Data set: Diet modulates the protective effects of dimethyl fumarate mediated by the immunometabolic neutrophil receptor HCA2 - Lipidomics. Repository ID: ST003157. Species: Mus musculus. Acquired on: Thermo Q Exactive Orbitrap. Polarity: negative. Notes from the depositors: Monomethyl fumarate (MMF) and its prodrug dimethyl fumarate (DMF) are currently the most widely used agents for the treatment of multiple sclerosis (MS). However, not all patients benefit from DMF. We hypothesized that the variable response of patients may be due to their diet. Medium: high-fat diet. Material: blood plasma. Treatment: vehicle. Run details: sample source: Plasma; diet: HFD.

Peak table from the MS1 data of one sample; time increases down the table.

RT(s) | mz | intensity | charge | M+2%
573 | 2450.700 | 2.7e5 | 1 | -
573 | 2518.677 | 2.0e5 | - | -
573 | 869.567 | 1.9e5 | - | -
573 | 2537.698 | 1.8e5 | - | -
573 | 1667.120 | 1.6e5 | - | -
577 | 2476.695 | 6.9e5 | 1 | 89
577 | 2421.725 | 5.7e5 | 1 | 74
577 | 2555.680 | 5.0e5 | 1 | -
577 | 2601.655 | 4.7e5 | 1 | -
577 | 911.564 | 4.2e5 | - | -
577 | 2552.663 | 4.0e5 | 1 | -
577 | 730.541 | 3.5e5 | - | -
577 | 2569.683 | 3.3e5 | 1 | 86
577 | 2530.665 | 3.1e5 | 1 | -
577 | 2544.682 | 2.8e5 | 1 | -
577 | 1598.138 | 2.4e5 | 1 | -
577 | 1829.105 | 2.3e5 | 1 | -
577 | 2512.691 | 2.2e5 | 1 | -
577 | 2487.702 | 2.1e5 | - | -
577 | 2563.676 | 2.0e5 | - | -
577 | 2489.704 | 2.0e5 | 1 | -
577 | 2455.679 | 1.7e5 | - | -
577 | 2614.665 | 1.6e5 | - | -
577 | 2535.696 | 1.5e5 | - | -
577 | 2565.668 | 1.5e5 | - | -
577 | 2542.687 | 1.2e5 | - | -
577 | 2591.668 | 1.1e5 | - | -
581 | 1686.168 | 6.8e5 | 1 | 83
581 | 1628.080 | 6.3e5 | - | -
581 | 1737.115 | 5.9e5 | 1 | 58
581 | 1631.195 | 4.3e5 | 1 | 31
581 | 1653.122 | 3.7e5 | - | -
581 | 1862.075 | 3.6e5 | 1 | -
581 | 343.995 | 2.7e5 | - | -
581 | 2577.656 | 2.7e5 | 1 | -
581 | 967.552 | 2.4e5 | - | -
581 | 2682.642 | 2.3e5 | - | -
581 | 2540.694 | 2.3e5 | - | -
581 | 1574.120 | 2.2e5 | - | -
581 | 2435.686 | 2.0e5 | - | -
581 | 2594.687 | 1.8e5 | - | -
581 | 2620.664 | 1.5e5 | - | -
584 | 808.512 | 5.1e5 | 1 | -
584 | 1788.134 | 4.0e5 | - | -
584 | 1089.514 | 3.6e5 | - | -
584 | 814.500 | 3.2e5 | - | -
584 | 899.566 | 3.1e5 | - | -
584 | 892.610 | 2.8e5 | - | -
584 | 1754.160 | 2.6e5 | 1 | -
584 | 1711.099 | 2.4e5 | - | -
584 | 1805.099 | 2.2e5 | 1 | 71
584 | 1798.136 | 1.7e5 | - | -
584 | 2588.678 | 1.3e5 | - | -
588 | 1014.569 | 4.7e5 | 1 | -
588 | 2613.665 | 1.7e5 | - | -
588 | 783.539 | 1.7e5 | - | -
588 | 1056.540 | 1.3e5 | - | -
591 | 1657.130 | 5.3e5 | 1 | 50
591 | 1645.129 | 5.1e5 | 1 | -
591 | 1748.106 | 4.4e5 | 1 | 81
591 | 1793.102 | 1.8e5 | - | -
591 | 1740.126 | 1.8e5 | - | -
591 | 1082.558 | 1.7e5 | - | -
591 | 2533.677 | 1.5e5 | - | -
591 | 935.586 | 1.3e5 | - | -
591 | 1616.160 | 1.1e5 | - | -
594 | 1065.514 | 6.0e5 | 1 | -
594 | 810.531 | 5.4e5 | - | -
594 | 964.553 | 5.2e5 | 1 | -
594 | 987.605 | 4.9e5 | 1 | -
594 | 976.552 | 4.8e5 | 1 | -
594 | 1724.107 | 4.2e5 | - | -
594 | 1055.593 | 2.5e5 | - | -
594 | 1044.540 | 2.3e5 | - | -
594 | 1032.540 | 2.0e5 | 1 | -
594 | 1781.097 | 1.9e5 | - | -
594 | 1619.107 | 1.7e5 | 1 | -
594 | 946.537 | 1.5e5 | - | -
594 | 877.646 | 1.3e5 | - | -
597 | 708.548 | 4.3e5 | - | -
597 | 1002.571 | 1.3e5 | - | -
601 | 848.547 | 5.2e5 | 1 | -
601 | 938.536 | 2.1e5 | - | -
601 | 972.597 | 1.6e5 | - | -
601 | 894.547 | 1.4e5 | - | -
601 | 1006.524 | 1.3e5 | - | -
601 | 1629.112 | 1.1e5 | - | -
601 | 834.524 | 1.1e5 | - | -
604 | 1016.542 | 3.6e5 | 1 | -
604 | 930.625 | 2.9e5 | - | -
604 | 1084.529 | 2.0e5 | - | -
604 | 1570.138 | 1.2e5 | 1 | -
607 | 948.557 | 6.9e5 | 1 | -
607 | 1584.167 | 5.5e5 | 1 | -
607 | 1652.156 | 3.2e5 | - | -
607 | 1580.165 | 2.9e5 | 1 | -
607 | 1601.161 | 2.5e5 | - | -
607 | 1656.146 | 2.3e5 | - | -
607 | 826.599 | 2.1e5 | - | -
607 | 1720.147 | 1.8e5 | - | -
607 | 1724.134 | 1.6e5 | 1 | -
607 | 1792.122 | 1.3e5 | - | -
607 | 1669.149 | 1.2e5 | - | -
607 | 1744.171 | 1.1e5 | - | -
607 | 1555.157 | 9.9e4 | - | -
607 | 702.546 | 9.7e4 | - | -
607 | 1790.128 | 9.3e4 | - | -
611 | 974.573 | 6.5e5 | 1 | -
611 | 1626.173 | 6.0e5 | 1 | -
611 | 1622.173 | 5.8e5 | 1 | -
611 | 762.567 | 5.7e5 | 1 | -
611 | 1648.190 | 4.8e5 | 1 | -
611 | 1610.184 | 4.7e5 | 1 | 68
611 | 1020.540 | 4.4e5 | 1 | -
611 | 1690.161 | 4.4e5 | 1 | -
611 | 1694.160 | 4.2e5 | 1 | 50
611 | 361.163 | 4.2e5 | - | -
611 | 1589.161 | 3.9e5 | - | -
611 | 1532.107 | 3.3e5 | 1 | 69
611 | 910.580 | 3.0e5 | 1 | -
611 | 782.572 | 3.0e5 | 1 | -
611 | 1678.173 | 2.8e5 | 1 | -
611 | 619.331 | 2.8e5 | - | -
611 | 1596.158 | 2.5e5 | 1 | -
611 | 1088.527 | 2.4e5 | - | -
611 | 1516.111 | 2.2e5 | 1 | -
611 | 1758.151 | 2.2e5 | 1 | -
611 | 1747.160 | 2.1e5 | 1 | -
611 | 858.529 | 2.0e5 | - | -
611 | 833.563 | 1.5e5 | - | -
611 | 845.566 | 1.3e5 | - | -
611 | 1815.148 | 1.1e5 | - | -
611 | 1156.517 | 1.0e5 | - | -
611 | 874.530 | 9.6e4 | - | -
614 | 752.526 | 6.9e5 | - | -
614 | 1058.556 | 5.6e5 | 1 | -
614 | 1082.702 | 3.9e5 | - | -
614 | 293.176 | 3.6e5 | - | -
614 | 1664.180 | 3.4e5 | - | -
614 | 1042.561 | 3.0e5 | - | -
614 | 1126.543 | 2.7e5 | - | -
614 | 1762.149 | 2.5e5 | 1 | -
614 | 1784.173 | 2.2e5 | 1 | 76
614 | 1732.166 | 2.1e5 | - | -
614 | 1800.155 | 1.9e5 | - | -
614 | 1110.548 | 1.9e5 | - | -
614 | 936.596 | 1.4e5 | - | -
614 | 978.565 | 1.3e5 | - | -
614 | 1194.530 | 1.2e5 | - | -
614 | 1844.127 | 8.8e4 | - | -
617 | 816.518 | 3.7e5 | 1 | -
617 | 1651.180 | 3.3e5 | - | -
617 | 1789.152 | 1.3e5 | - | -
621 | 892.609 | 5.6e5 | 1 | -
621 | 802.619 | 5.4e5 | - | -
621 | 1688.187 | 5.0e5 | 1 | -
621 | 906.622 | 4.6e5 | 1 | -
621 | 1016.581 | 4.0e5 | - | -
621 | 1756.173 | 3.4e5 | 1 | -
621 | 895.583 | 1.9e5 | - | -
625 | 800.546 | 6.3e5 | - | -
625 | 1749.132 | 4.4e5 | - | -
625 | 1609.195 | 3.8e5 | - | -
625 | 955.556 | 3.4e5 | - | -
625 | 1677.185 | 2.8e5 | - | -
625 | 1816.118 | 2.6e5 | 1 | 78
625 | 979.560 | 2.4e5 | - | -
625 | 2446.736 | 1.8e5 | - | -
628 | 1706.157 | 6.0e5 | 1 | -
628 | 892.535 | 5.7e5 | - | -
628 | 1588.150 | 5.1e5 | - | -
628 | 1674.112 | 4.9e5 | 1 | -
628 | 1774.145 | 2.7e5 | 1 | -
628 | 1577.153 | 2.4e5 | - | -
628 | 1076.530 | 1.8e5 | - | -
628 | 1558.111 | 1.8e5 | 1 | -
628 | 2348.726 | 1.7e5 | - | -
628 | 2439.705 | 1.5e5 | 1 | -
628 | 1572.158 | 1.4e5 | - | -
632 | 1584.120 | 5.7e5 | - | -
632 | 1548.157 | 5.0e5 | 1 | 45
632 | 1008.541 | 5.0e5 | 1 | -
632 | 728.525 | 4.9e5 | - | -
632 | 1535.178 | 4.4e5 | - | -
632 | 2365.697 | 4.2e5 | 1 | 102
632 | 2398.740 | 3.8e5 | - | -
632 | 1586.128 | 3.4e5 | - | -
632 | 1458.091 | 3.3e5 | - | -
632 | 2434.687 | 2.8e5 | 1 | -
632 | 1598.172 | 2.0e5 | 1 | -
632 | 2467.727 | 1.9e5 | - | -
636 | 2297.709 | 7.1e5 | - | -
636 | 745.504 | 6.9e5 | 1 | -
636 | 2299.713 | 6.6e5 | - | -
636 | 1768.113 | 5.1e5 | 1 | -
636 | 1555.128 | 4.6e5 | 1 | -
636 | 2528.681 | 4.2e5 | - | -
636 | 886.582 | 4.1e5 | - | -
636 | 796.546 | 4.0e5 | - | -
636 | 1574.172 | 3.1e5 | 1 | -
